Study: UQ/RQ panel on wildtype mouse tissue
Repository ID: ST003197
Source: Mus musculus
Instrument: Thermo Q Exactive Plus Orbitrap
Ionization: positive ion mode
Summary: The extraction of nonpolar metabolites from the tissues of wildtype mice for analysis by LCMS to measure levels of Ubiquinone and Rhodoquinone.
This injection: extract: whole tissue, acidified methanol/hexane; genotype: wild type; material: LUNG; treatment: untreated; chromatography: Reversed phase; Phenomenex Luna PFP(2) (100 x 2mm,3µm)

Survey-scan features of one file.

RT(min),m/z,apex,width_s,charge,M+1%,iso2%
10.64,798.553,2.9e4,2,-,-,-
10.64,748.244,4.7e4,3,-,-,-
10.64,788.635,4.0e4,31,-,-,-
10.64,804.439,2.6e4,1,-,-,-
10.64,795.571,2.4e4,19,-,-,-
10.65,809.600,2.7e4,8,-,-,-
10.66,606.551,2.8e4,28,-,-,-
10.66,800.561,2.8e4,6,-,-,-
10.66,835.614,2.4e4,7,-,-,-
10.66,905.607,3.1e4,9,-,-,-
10.67,757.561,4.1e4,27,-,-,-
10.67,798.540,3.5e4,2,-,-,-
10.67,749.632,5.7e4,2,-,-,-
10.67,834.595,4.3e4,17,1,40,-
10.68,787.477,3.4e4,3,-,-,-
10.68,909.550,2.8e4,26,-,-,-
10.68,860.527,2.7e4,1,-,-,-
10.69,857.517,2.3e4,2,-,-,-
10.70,748.747,5.4e4,3,-,-,-
10.70,787.470,3.1e4,1,-,-,-
10.70,804.437,2.9e4,5,-,-,-
10.71,797.545,6.8e4,3,-,-,-
10.71,798.566,2.9e4,1,-,-,-
10.72,609.517,3.0e4,20,-,-,-
10.72,747.562,6.2e4,15,-,-,-
10.72,766.643,2.3e4,4,-,-,-
10.72,633.523,4.5e4,33,-,-,-
10.72,774.659,3.3e4,4,-,-,-
10.73,794.577,5.6e4,84,-,-,-
10.73,804.461,2.5e4,5,-,-,-
10.74,781.595,3.8e4,17,-,-,-
10.75,762.474,6.6e4,1,-,-,-
10.75,787.480,3.3e4,10,-,-,-
10.76,708.510,4.5e4,2,1,43,-
10.76,641.366,6.7e4,2,1,35,12
10.76,685.391,6.0e4,2,1,39,15
10.76,729.418,4.2e4,2,1,36,-
10.76,858.519,3.1e4,35,-,-,-
10.76,804.460,2.4e4,3,-,-,-
10.77,748.245,4.4e4,2,-,-,-
10.77,798.550,3.3e4,4,-,-,-
10.77,731.581,2.7e4,10,-,-,-
10.77,817.452,2.5e4,4,-,-,-
10.77,861.523,2.4e4,12,1,53,-
10.77,840.575,4.8e4,9,-,-,-
10.77,788.659,4.5e4,1,-,-,-
10.77,719.546,4.1e4,28,-,-,-
10.77,798.539,3.4e4,1,-,-,-
10.77,784.597,6.8e4,56,-,-,-
10.77,828.457,3.1e4,2,-,-,-
10.78,739.510,4.1e4,25,-,-,-
10.78,905.579,2.7e4,3,1,56,-
10.80,809.606,2.9e4,12,-,-,-
10.80,860.539,2.9e4,5,-,-,-
10.80,804.578,2.8e4,19,-,-,-
10.80,833.468,2.3e4,3,-,-,-
10.81,840.574,4.8e4,4,-,-,-
10.81,748.748,3.8e4,2,-,-,-
10.82,724.630,4.5e4,3,-,-,-
10.82,762.496,5.9e4,3,-,-,-
10.82,883.533,2.6e4,3,-,-,-
10.82,724.794,3.1e4,11,-,-,-
10.83,680.481,5.3e4,2,1,54,-
10.83,748.247,3.9e4,2,1,51,-
10.83,708.509,3.7e4,9,-,-,-
10.83,762.598,5.1e4,42,-,-,-
10.83,804.600,2.8e4,2,-,-,-
10.83,748.422,6.2e4,1,-,-,-
10.83,834.623,4.3e4,1,-,-,-
10.84,788.662,4.3e4,2,-,-,-
10.84,798.545,2.9e4,2,-,-,-
10.84,773.546,3.7e4,9,-,-,-
10.84,755.586,2.9e4,7,-,-,-
10.86,797.553,5.6e4,2,-,-,-
10.86,725.630,3.1e4,1,-,-,-
10.87,788.635,4.0e4,4,-,-,-
10.87,789.510,4.7e4,2,-,-,-
10.87,840.568,4.6e4,1,-,-,-
10.87,724.796,3.3e4,8,1,52,-
10.87,606.550,2.6e4,4,-,-,-
10.87,748.807,3.7e4,8,-,-,-
10.87,828.457,2.5e4,1,-,-,-
10.88,797.570,5.3e4,1,-,-,-
10.88,724.735,3.4e4,5,-,-,-
10.88,840.429,2.7e4,7,-,-,-
10.88,809.605,2.4e4,2,-,-,-
10.88,816.574,2.7e4,2,-,-,-
10.88,762.471,5.2e4,1,-,-,-
10.89,606.554,2.3e4,8,-,-,-
10.89,804.598,2.8e4,3,-,-,-
10.90,669.421,3.4e4,1,-,-,-
10.90,625.395,3.1e4,2,-,-,-
10.90,755.583,3.1e4,4,-,-,-
10.91,680.481,5.8e4,1,-,-,-
10.91,840.577,4.1e4,4,-,-,-
10.91,905.607,3.4e4,15,-,-,-
10.91,883.531,2.7e4,5,-,-,-
10.91,840.418,3.1e4,9,1,69,-
10.91,808.465,3.0e4,5,-,-,-
10.91,849.456,2.9e4,11,-,-,-
10.91,842.431,2.5e4,5,-,-,-
10.92,788.657,4.0e4,16,-,-,-
10.92,817.450,2.5e4,2,1,65,66
10.92,804.579,2.7e4,13,-,-,-
10.93,773.554,2.9e4,9,-,-,-
10.93,866.447,2.9e4,21,-,-,-
10.93,850.457,2.8e4,9,-,-,-
10.93,817.434,3.0e4,2,-,-,-
10.93,841.435,2.5e4,2,-,-,-
10.93,825.452,3.1e4,9,-,-,-
10.93,874.469,2.8e4,21,1,64,-
10.93,748.311,2.6e4,1,-,-,-
10.94,840.581,3.8e4,7,-,-,-
10.94,816.410,2.8e4,3,-,-,-
10.94,832.476,5.0e4,2,-,-,-
10.94,797.595,5.7e4,12,-,-,-
10.94,846.448,2.7e4,11,-,-,-
10.94,820.442,2.7e4,6,1,67,-
10.95,807.448,2.6e4,5,-,-,-
10.96,849.452,2.9e4,13,-,-,-
10.96,811.613,3.8e4,3,-,-,-
10.97,708.514,2.4e4,2,-,-,-
10.97,816.435,2.4e4,3,-,-,-
10.98,830.461,5.9e4,12,-,-,-
10.98,841.421,2.8e4,2,-,-,-
10.98,828.444,2.7e4,8,-,-,-
10.98,834.456,2.4e4,4,-,-,-
11.00,874.455,2.6e4,1,-,-,-
11.00,843.429,2.4e4,5,-,-,-
11.00,822.452,4.2e4,9,-,-,-
11.00,831.463,4.5e4,12,-,-,-
11.00,833.468,3.2e4,10,-,-,-
11.01,842.415,2.7e4,8,-,-,-
11.01,755.569,2.6e4,2,-,-,-
11.01,807.436,4.8e4,6,-,-,-
11.01,841.425,2.7e4,2,-,-,-
11.01,819.425,2.3e4,2,-,-,-
11.01,808.449,4.8e4,9,-,-,-
11.01,817.421,2.8e4,6,-,-,-
11.01,820.448,2.6e4,6,-,-,-
11.02,874.468,2.5e4,14,-,-,-
11.02,823.455,2.8e4,10,-,-,-
11.03,885.558,2.7e4,6,-,-,-
11.04,788.497,5.9e4,1,-,-,-
11.04,832.468,5.2e4,19,-,-,-
11.04,808.588,3.1e4,1,-,-,-
11.04,850.448,2.4e4,2,-,-,-
11.04,823.447,2.4e4,2,-,-,-
11.04,841.428,2.7e4,5,1,66,-
11.04,748.248,2.4e4,9,-,-,-
11.04,816.553,2.3e4,11,-,-,-
11.05,724.798,3.1e4,1,-,-,-
11.05,808.612,4.0e4,2,-,-,-
11.06,902.591,2.5e4,4,-,-,-
11.06,905.603,2.6e4,2,-,-,-
11.06,748.312,2.5e4,5,-,-,-
11.06,755.576,2.5e4,5,-,-,-
11.07,708.510,3.3e4,9,-,-,-
11.07,817.421,2.4e4,1,-,-,-
11.08,808.588,4.0e4,2,-,-,-
11.08,801.575,2.8e4,6,1,42,-
11.09,804.580,2.4e4,1,-,-,-
11.09,763.499,3.0e4,2,-,-,-
11.10,755.566,2.8e4,2,-,-,-
11.10,885.555,2.9e4,4,-,-,-
11.10,833.471,2.5e4,13,-,-,-
11.11,719.432,2.7e4,14,-,-,-
11.11,719.534,2.9e4,6,-,-,-
11.11,808.588,4.3e4,5,-,-,-
11.12,763.475,4.0e4,4,-,-,-
11.12,788.518,6.0e4,9,-,-,-
11.12,808.479,5.1e4,1,-,-,-
11.12,724.262,3.4e4,14,-,-,-
11.13,858.514,3.0e4,9,-,-,-
11.13,902.592,2.5e4,4,-,-,-
11.14,809.460,2.8e4,11,-,-,-
11.14,762.486,6.0e4,15,-,-,-
11.14,834.463,3.6e4,3,-,-,-
11.15,817.456,2.3e4,3,-,-,-
11.16,763.500,3.5e4,9,-,-,-
11.16,724.797,3.4e4,3,-,-,-
11.17,788.493,6.7e4,1,-,-,-
11.17,809.459,2.5e4,1,-,-,-
11.17,834.486,2.5e4,1,-,-,-
11.18,834.605,2.9e4,4,-,-,-
11.18,680.480,5.1e4,2,1,52,-
11.18,797.595,4.7e4,7,-,-,-
11.18,708.513,4.1e4,3,1,46,-
11.18,808.477,4.5e4,3,1,46,-
11.18,719.536,2.7e4,2,-,-,-
11.19,826.460,2.6e4,1,-,-,-
11.19,788.517,6.5e4,2,-,-,-
11.19,804.467,3.2e4,3,-,-,-
11.19,808.612,5.1e4,2,-,-,-
11.19,804.579,3.5e4,3,-,-,-
11.19,885.550,2.7e4,2,-,-,-
11.19,788.657,3.5e4,2,-,-,-
11.20,781.589,4.0e4,26,-,-,-
11.20,762.586,3.6e4,3,-,-,-
11.21,858.513,3.3e4,18,-,-,-
